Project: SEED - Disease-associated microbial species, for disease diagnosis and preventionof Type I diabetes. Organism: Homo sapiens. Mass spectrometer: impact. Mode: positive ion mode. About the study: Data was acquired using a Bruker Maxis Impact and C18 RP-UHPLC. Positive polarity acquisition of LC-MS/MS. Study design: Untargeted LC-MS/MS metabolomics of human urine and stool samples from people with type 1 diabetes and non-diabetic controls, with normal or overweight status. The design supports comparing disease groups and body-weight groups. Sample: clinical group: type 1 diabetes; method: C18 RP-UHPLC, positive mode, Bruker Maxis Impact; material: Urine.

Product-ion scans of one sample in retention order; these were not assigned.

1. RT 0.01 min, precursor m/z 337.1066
# Ion m/z,intensity
258.9642,999
250.9407,552
232.9306,382
276.9752,346
337.1066,323
214.9189,244
158.9298,242
186.9245,213
198.9990,185
294.9206,185
176.9402,154
84.9614,125
240.9548,119
259.9642,108
312.9334,99
222.9454,98
181.0553,96
204.9365,85
268.9521,79
233.9704,78
276.9089,72
260.9608,71

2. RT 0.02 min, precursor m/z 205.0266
# Ion m/z,intensity
84.9603,999
98.9875,500
116.9973,306
135.0093,261
144.9939,200
102.9706,145
181.0165,137
163.0060,137
174.9856,91
153.0208,79
120.9832,75
156.9764,65
184.9713,47
138.9638,44

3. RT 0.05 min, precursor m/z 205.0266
# Ion m/z,intensity
84.9602,999
98.9875,445
144.9932,289
163.0054,243
116.9988,236
174.9881,210
102.9708,195
135.0100,192
184.9724,92
153.0196,90
120.9841,54
156.9758,49
181.0120,43
81.9613,37
138.9655,37
174.9567,33

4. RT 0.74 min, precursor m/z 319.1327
# Ion m/z,intensity
211.0887,999
301.1196,378
226.0418,170
212.0909,161
289.0456,130
207.1134,109
244.0512,97
241.1002,92
223.0880,84
197.0153,74
227.0890,69
129.0559,63
319.1356,61
270.0266,54
222.0784,51
201.1269,51
283.1102,45
302.1271,45
189.0481,42
209.0330,42
121.0287,41
240.0913,39

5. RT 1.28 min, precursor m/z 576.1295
# Ion m/z,intensity
254.0356,999
415.0828,907
236.0254,452
397.0726,423
272.0460,287
210.0458,279
327.1037,248
228.0562,245
345.1140,242
416.0865,197
218.0145,172
192.0353,171
105.0344,164
371.0928,120
255.0391,109
180.0671,108
398.0761,100
353.0825,65
174.0245,61
237.0278,51
510.0505,51
358.0624,50

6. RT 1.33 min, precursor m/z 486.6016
# Ion m/z,intensity
105.0343,999
471.0396,514
453.0288,480
180.0676,265
472.0418,151
454.0322,117
180.0902,116
367.0141,114
435.0206,80
106.0380,65
309.9916,61
328.0048,58
383.0802,50
295.1054,48
385.0238,45
348.9998,44
95.0515,43
427.0486,40
210.0468,35
254.0344,34
236.0239,32
455.0352,31

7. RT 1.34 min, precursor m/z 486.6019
# Ion m/z,intensity
105.0346,999
453.0303,407
471.0402,390
180.0678,182
472.0416,92
180.0874,83
106.0374,79
367.0183,72
309.9933,64
349.0017,54
454.0265,52
383.0775,46
435.0161,44
427.0503,39
181.0727,37
409.0411,33

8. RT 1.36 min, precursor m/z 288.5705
# Ion m/z,intensity
105.0347,999
210.0456,823
192.0350,570
228.0564,555
254.0358,201
174.0243,197
236.0247,102
106.0375,91
180.0663,78
162.0246,78
180.0348,77
198.0447,72
211.0495,63
272.0463,61
229.0589,56
193.0388,50
165.0240,44
77.0385,40
163.0083,40
181.0182,39
199.0291,38
95.0503,38

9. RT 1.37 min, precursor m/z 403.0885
# Ion m/z,intensity
224.0308,999
105.0343,167
225.0344,104
295.1025,79
232.0486,44
214.0399,36
196.0279,35
258.0302,33
300.0825,33

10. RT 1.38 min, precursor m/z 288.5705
# Ion m/z,intensity
105.0342,999
210.0455,853
228.0560,547
192.0351,544
254.0352,238
174.0243,231
236.0245,118
180.0354,114
180.0649,93
162.0247,88
106.0379,66
272.0477,65
95.0496,56
198.0472,55
229.0583,55
181.0192,50
211.0495,50
193.0385,47
218.0138,45
163.0089,44
199.0292,40
77.0390,38

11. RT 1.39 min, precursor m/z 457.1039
# Ion m/z,intensity
254.0352,999
210.0451,539
228.0566,479
236.0248,451
192.0343,347
272.0457,270
415.0820,244
397.0721,157
218.0152,153
327.1032,142
174.0241,133
345.1147,126
280.0264,107
255.0388,101
296.0569,85
229.0585,55
237.0260,48
353.0831,45
211.0480,44
371.0925,38
416.0873,37
276.0885,36

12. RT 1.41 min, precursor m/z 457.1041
# Ion m/z,intensity
254.0357,999
210.0463,549
236.0251,448
228.0561,441
192.0349,360
272.0466,290
415.0826,255
218.0139,170
255.0385,155
327.1035,151
397.0728,126
345.1130,116
280.0250,114
296.0572,114
174.0248,86
416.0858,70
237.0271,61
276.0829,59
371.0922,52
193.0398,50
211.0488,46
328.1085,44

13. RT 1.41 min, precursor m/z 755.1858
# Ion m/z,intensity
415.0826,999
397.0723,453
416.0859,231
254.0358,158
398.0757,103
236.0248,69
345.1139,60
327.1036,57
371.0929,52
272.0461,50
417.0870,40

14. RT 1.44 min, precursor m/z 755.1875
# Ion m/z,intensity
415.0828,999
397.0724,450
416.0860,228
254.0355,151
398.0759,104
236.0249,67
345.1141,57
327.1037,56
371.0935,55
272.0463,45
417.0880,38

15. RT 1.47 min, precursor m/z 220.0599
# Ion m/z,intensity
210.0456,999
105.0355,731
192.0353,597
174.0243,271
162.0248,244
180.0358,176
95.0488,147
181.0197,131
198.0458,128
77.0389,127
106.0386,94
211.0486,78
145.0855,74
199.0281,74
163.0083,70
183.0334,57
165.0247,53
193.0382,50
214.0397,49
218.0132,47
56.9671,45
178.0195,36

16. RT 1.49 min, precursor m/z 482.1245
# Ion m/z,intensity
277.0881,999
383.0852,635
259.0768,579
105.0349,517
295.1033,337
339.0931,304
254.0349,271
310.0587,221
210.0462,209
192.0338,206
236.0233,167
238.0386,162
144.0816,155
130.0514,155
278.0900,154
312.0729,138
228.0551,132
384.0854,130
217.0983,119
206.0529,116
224.0612,108
303.0692,102

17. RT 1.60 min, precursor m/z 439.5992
# Ion m/z,intensity
254.0359,999
210.0462,623
228.0553,503
295.1050,450
236.0251,425
192.0339,401
272.0451,276
383.0853,259
105.0344,220
329.1353,214
339.0928,211
415.0818,209
174.0241,159
345.1138,139
327.1069,134
218.0149,123
261.1274,94
270.0485,94
397.0773,88
265.1172,88
118.0654,86
311.1259,85

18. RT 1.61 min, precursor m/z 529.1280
# Ion m/z,intensity
130.0512,999
265.1194,695
279.0528,184
350.0698,171
147.0781,166
270.0488,162
287.1025,126
136.0766,111
248.0935,110
105.0350,107
129.0663,101
266.1236,101
520.0733,81
247.1109,61
468.1366,53
305.0737,44
131.0544,44
236.0430,43
91.0554,42
223.0359,38

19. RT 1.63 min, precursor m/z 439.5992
# Ion m/z,intensity
210.0454,999
254.0356,920
228.0557,757
236.0257,580
295.1031,553
192.0344,544
339.0952,278
272.0460,277
383.0824,244
329.1357,231
105.0346,219
415.0833,190
174.0233,156
311.1276,156
218.0117,156
265.1175,150
118.0658,145
397.0756,144
270.0454,123
255.0396,115
327.1012,104
211.0496,99

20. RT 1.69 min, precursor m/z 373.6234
# Ion m/z,intensity
277.0886,999
259.0779,618
91.0550,498
221.0457,292
105.0344,268
130.0505,242
203.0365,217
147.0782,211
284.0943,183
278.0827,146
260.0626,133
149.0612,130
160.0303,129
210.0457,120
142.0184,118
225.0725,107
236.0613,97
339.0869,97
218.0537,89
331.0963,87
185.0251,83
295.0990,80

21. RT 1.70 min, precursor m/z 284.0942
# Ion m/z,intensity
91.0549,999
195.0733,782
277.0861,681
142.0187,523
192.0346,429
151.0499,397
210.0446,397
238.0790,382
259.0745,379
221.0456,366
97.9920,346
160.0287,333
105.0339,332
123.0532,300
228.0568,297
270.0766,295
152.0321,290
198.0529,285
206.0504,262
242.0798,259
203.0350,257
196.0573,255

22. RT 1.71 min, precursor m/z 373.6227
# Ion m/z,intensity
277.0881,999
259.0773,579
91.0549,512
130.0510,252
147.0779,188
221.0458,180
105.0345,170
203.0359,146
225.0733,128
278.0822,121
142.0198,109
260.0632,106
284.0940,99
160.0296,97
236.0579,89
149.0598,82
339.0883,80
206.0496,79
331.0919,75
218.0508,71
314.0673,69
97.9917,67

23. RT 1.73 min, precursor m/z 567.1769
# Ion m/z,intensity
277.0881,999
259.0779,452
303.0709,196
278.0901,195
312.0731,146
567.1762,126
344.1285,126
260.0780,76
295.0966,67
479.1980,66
281.0757,54
321.0772,51
523.1870,51
287.1013,44
206.0496,43
504.1027,40
395.1266,39
345.1213,35
236.0604,35
307.0886,33
435.1223,33
210.0457,32

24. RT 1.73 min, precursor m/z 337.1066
# Ion m/z,intensity
254.0364,999
210.0460,924
228.0572,758
192.0345,608
268.0783,567
291.0929,354
236.0254,346
337.1064,327
174.0251,281
272.0457,267
258.9650,213
162.0556,194
250.0673,184
218.0146,149
263.0978,140
164.0724,129
242.0626,119
105.0340,114
279.0938,112
335.0782,99
238.0671,92
276.9757,90

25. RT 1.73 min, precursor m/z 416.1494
# Ion m/z,intensity
277.0879,999
130.0505,874
259.0765,572
91.0550,231
136.0649,178
278.0910,157
147.0777,148
84.0449,121
160.0297,111
260.0637,105
142.0192,105
192.0357,102
236.0605,87
162.0440,86
206.0502,75
225.0726,62
210.0453,60
295.0999,60
265.1177,55
331.0981,54
221.0481,54
129.0668,54

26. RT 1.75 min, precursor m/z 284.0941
# Ion m/z,intensity
91.0550,999
277.0879,507
142.0190,421
221.0471,341
259.0776,330
160.0305,292
236.0611,247
203.0354,230
97.9917,207
124.0084,171
116.0034,167
130.0507,159
206.0504,157
218.0515,139
185.0251,124
192.0352,119
210.0438,105
178.0406,102
260.0621,97
84.0447,94
92.0595,86
224.0617,85

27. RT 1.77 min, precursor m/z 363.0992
# Ion m/z,intensity
277.0878,999
259.0768,598
236.0625,316
206.0503,197
116.0037,176
218.0511,149
278.0830,127
160.0303,125
260.0706,125
97.9919,124
142.0189,116
303.0648,112
224.0618,107
210.0477,99
312.0715,77
192.0347,68
134.0138,68
188.0373,61
234.0251,60
91.0554,59
124.0079,55
296.0825,52

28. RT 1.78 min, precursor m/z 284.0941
# Ion m/z,intensity
91.0547,999
277.0881,484
259.0776,390
142.0193,356
160.0301,294
221.0469,274
236.0607,240
203.0360,228
97.9916,206
218.0508,182
124.0080,159
116.0032,157
130.0508,136
206.0508,129
185.0256,117
260.0627,107
134.0137,103
278.0758,99
178.0412,96
210.0454,93
84.0445,92
224.0621,82

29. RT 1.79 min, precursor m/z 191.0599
# Ion m/z,intensity
91.0549,999
160.0296,319
142.0186,281
124.0091,231
140.0037,123
185.0256,106
158.0155,100
176.0242,94
178.0405,59
97.9928,50
56.9681,43
116.0012,38
137.0430,37
157.0335,32
121.9931,31
141.0336,31

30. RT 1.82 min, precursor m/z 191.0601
# Ion m/z,intensity
91.0555,999
142.0198,569
160.0298,493
124.0084,254
158.0148,235
140.0024,178
178.0412,99
185.0267,76
162.0574,75
97.9905,69
176.0250,68
116.0031,56
159.0481,53
156.0503,39
186.0088,38
116.0512,36
138.0436,35
149.0035,32
167.0185,30

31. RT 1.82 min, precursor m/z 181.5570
# Ion m/z,intensity
91.0552,999
142.0194,374
105.0364,371
160.0302,355
124.0066,191
158.0146,108
97.9940,81
176.0255,81
95.0494,79
92.0574,71
139.0308,63
116.0032,56
106.0356,53
113.9629,45
140.0025,44
145.9919,42
134.0146,40
178.0386,40
156.9772,37
174.9877,33
96.0124,32
157.0314,32

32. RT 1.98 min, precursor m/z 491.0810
# Ion m/z,intensity
277.0880,999
259.0770,611
287.1026,165
278.0865,144
260.0762,136
206.0502,116
303.0677,104
236.0584,93
405.0302,83
218.0511,82
295.1015,77
321.0760,68
261.0662,60
281.0737,58
116.0013,51
248.0600,49
97.9916,49
339.0898,48
242.0626,44
312.0686,41
209.0507,39
294.0738,37

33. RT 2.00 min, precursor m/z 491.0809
# Ion m/z,intensity
277.0879,999
259.0785,728
278.0873,197
260.0740,163
303.0657,116
236.0608,110
321.0772,99
97.9924,98
339.0851,98
405.0351,95
206.0502,90
287.1028,75
295.0983,69
312.0735,65
242.0532,58
275.0734,58
224.0613,56
261.0648,56
188.0407,55
218.0450,52
134.0126,41
323.0283,40

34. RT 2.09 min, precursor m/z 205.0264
# Ion m/z,intensity
84.9605,999
98.9873,454
116.9985,338
163.0039,249
102.9716,213
174.9878,172
144.9943,152
135.0094,144
156.9760,130
153.0190,114
184.9725,93
181.0173,84
120.9824,75
124.0089,57
130.0632,55
138.9696,45

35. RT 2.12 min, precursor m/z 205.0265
# Ion m/z,intensity
84.9598,999
98.9873,564
116.9978,343
174.9867,293
163.0036,278
102.9713,270
144.9936,251
135.0092,234
156.9767,117
181.0130,92
184.9714,81
160.0291,62
120.9825,59
153.0185,58
124.0117,48

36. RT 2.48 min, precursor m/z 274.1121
# Ion m/z,intensity
234.9541,999
105.0700,294
252.9648,221
133.0668,217
91.0548,160
151.0766,152
216.9417,145
119.0501,89
198.9333,88
137.0610,88
109.0660,85
235.9541,84
135.0466,77
184.0674,68
194.9530,67
176.9394,63
206.0719,60
202.0770,57
248.0837,57
158.9296,56
161.0589,53
84.9595,52

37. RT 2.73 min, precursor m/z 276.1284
# Ion m/z,intensity
135.0816,999
163.0771,495
234.9533,428
121.0659,303
93.0710,215
117.0708,207
91.0550,161
107.0506,155
181.0878,151
107.0860,138
148.1147,128
252.9657,100
216.9424,98
145.0670,88
153.0929,72
79.0539,56
136.0830,53
122.0644,52
235.9519,48
164.0792,38
198.9333,37
146.0988,31

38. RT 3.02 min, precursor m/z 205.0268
# Ion m/z,intensity
84.9608,999
98.9867,474
116.9977,329
130.0665,277
144.9955,230
135.0092,201
163.0046,164
181.0152,137
118.0660,131
146.0623,128
174.9866,127
102.9707,125
170.0588,102
138.9922,91
109.1010,89
132.0818,83
184.9711,80
117.0590,74
153.0220,65
143.0625,65
174.9674,61
81.9599,61

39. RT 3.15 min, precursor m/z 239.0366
# Ion m/z,intensity
120.0816,999
215.0251,970
197.0135,782
179.0037,485
150.0932,458
137.0602,294
160.9927,273
133.0670,139
118.0670,115
103.0541,106
105.0389,104
121.0828,101
236.9501,75
216.0290,61
177.0523,57
116.9938,55
98.9802,55
135.0751,52
161.0621,52

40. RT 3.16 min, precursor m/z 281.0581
# Ion m/z,intensity
215.0243,999
197.0142,788
179.0041,405
160.9933,250
105.0336,131
261.0031,99
257.0462,95
85.0291,85
216.0276,79
239.0343,57
117.0014,56
233.0367,44
198.0184,44
178.0870,41
95.0866,34
221.0282,32
136.0771,30

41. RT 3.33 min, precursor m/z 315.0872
# Ion m/z,intensity
149.0614,999
95.0857,368
105.0350,275
113.0964,267
170.0658,135
294.9198,90
250.9390,86
158.9289,83
144.1040,81
257.1387,79
150.0645,66
85.0319,61
194.9536,61
201.9539,60
116.9957,59
131.0495,58
114.0978,58
146.0623,58
121.0663,56
225.0432,56
134.9585,55
155.1194,53

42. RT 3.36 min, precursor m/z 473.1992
# Ion m/z,intensity
297.1691,999
165.0935,199
298.1725,178
279.1567,120
295.1543,60
301.1443,59
137.0602,56
170.0611,54
473.2047,48
177.0578,34

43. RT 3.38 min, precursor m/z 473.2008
# Ion m/z,intensity
297.1695,999
165.0929,467
279.1581,158
298.1724,158
301.1428,154
137.0622,128
170.0621,81
295.1534,73
473.2005,72
295.1895,56
166.0972,55
261.1491,38
299.1434,36
429.0739,35
262.1125,33

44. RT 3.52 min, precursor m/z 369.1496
# Ion m/z,intensity
193.1226,999
283.1338,639
301.1449,486
242.1077,412
199.0221,303
265.1232,237
284.1237,224
216.0916,206
234.1018,183
116.0023,181
142.0183,173
260.1161,171
151.0763,152
97.9914,134
107.0874,123
85.0268,119
318.1195,116
273.1039,107
217.0305,106
160.0282,105
224.0980,104
245.0730,101

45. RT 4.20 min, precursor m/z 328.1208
# Ion m/z,intensity
183.1034,999
165.0931,678
85.0291,508
267.1259,189
144.1035,125
184.1058,124
309.0874,123
326.1964,119
166.0941,119
281.0923,75
328.1209,47
286.9348,41
129.0756,37
183.0612,34
105.0701,32
285.0839,31

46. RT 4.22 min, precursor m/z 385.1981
# Ion m/z,intensity
209.1668,999
167.1195,149
210.1701,118

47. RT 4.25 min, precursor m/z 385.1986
# Ion m/z,intensity
209.1667,999
167.1195,148
210.1699,135
166.1120,39

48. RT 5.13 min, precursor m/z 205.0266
# Ion m/z,intensity
84.9601,999
98.9875,432
116.9974,365
144.9948,330
163.0051,249
102.9723,220
135.0102,214
181.0139,129
153.0193,92
174.9854,75
120.9829,70
105.0705,49

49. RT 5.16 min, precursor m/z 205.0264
# Ion m/z,intensity
84.9603,999
98.9878,490
116.9986,270
102.9721,256
135.0094,212
144.9940,210
163.0050,197
153.0206,105
181.0152,93
120.9816,66
174.9896,44
81.9629,38

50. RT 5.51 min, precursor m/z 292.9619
# Ion m/z,intensity
205.0782,999
233.0738,838
251.0829,425
234.0784,194
279.0810,107
206.0801,102
258.9659,99
194.9491,67
176.9387,57
252.0859,50
250.9445,47
151.0790,44
232.9278,44
233.9694,43

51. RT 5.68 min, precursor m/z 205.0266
# Ion m/z,intensity
84.9608,999
98.9876,573
144.9939,284
116.9983,249
163.0029,215
102.9716,202
135.0090,173
153.0204,101
174.9865,78
181.0151,73
81.9613,57
120.9835,49

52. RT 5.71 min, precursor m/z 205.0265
# Ion m/z,intensity
84.9601,999
98.9873,556
116.9993,301
163.0033,222
135.0107,210
102.9712,199
144.9937,198
181.0142,123
153.0192,81
120.9826,42
84.9332,34

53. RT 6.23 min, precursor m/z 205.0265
# Ion m/z,intensity
84.9606,999
116.9975,325
98.9878,322
135.0100,306
144.9951,209
163.0034,184
102.9708,175
153.0208,80
181.0157,70
120.9825,45

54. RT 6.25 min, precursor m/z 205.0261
# Ion m/z,intensity
84.9608,999
98.9876,522
116.9982,360
144.9932,283
135.0080,257
102.9708,231
163.0055,181
153.0192,129
120.9818,63
56.9637,49
181.0130,48

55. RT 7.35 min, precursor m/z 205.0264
# Ion m/z,intensity
84.9607,999
98.9871,400
144.9941,231
116.9984,148
135.0091,144
163.0045,138
102.9699,120
181.0139,81
153.0203,54

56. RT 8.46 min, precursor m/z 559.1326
# Ion m/z,intensity
559.1326,999
376.8960,49

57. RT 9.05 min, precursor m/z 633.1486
# Ion m/z,intensity
337.1053,999
633.1500,953
226.9517,141
158.9655,125
338.1088,122

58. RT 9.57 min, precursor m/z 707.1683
# Ion m/z,intensity
707.1689,999
644.0102,442
158.9678,86
226.9581,81
458.8383,76
390.8510,76
430.8494,56
645.0117,54
227.9631,53
337.1108,51
322.8709,47
90.9764,45

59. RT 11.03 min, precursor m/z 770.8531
# Ion m/z,intensity
226.9532,999
362.9298,174
158.9660,126
430.9150,116
294.9422,66
90.9767,34
265.9621,32

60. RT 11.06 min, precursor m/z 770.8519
# Ion m/z,intensity
226.9532,999
362.9292,221
158.9658,151
430.9167,119
294.9385,60
227.9586,56
90.9756,56
265.9598,48
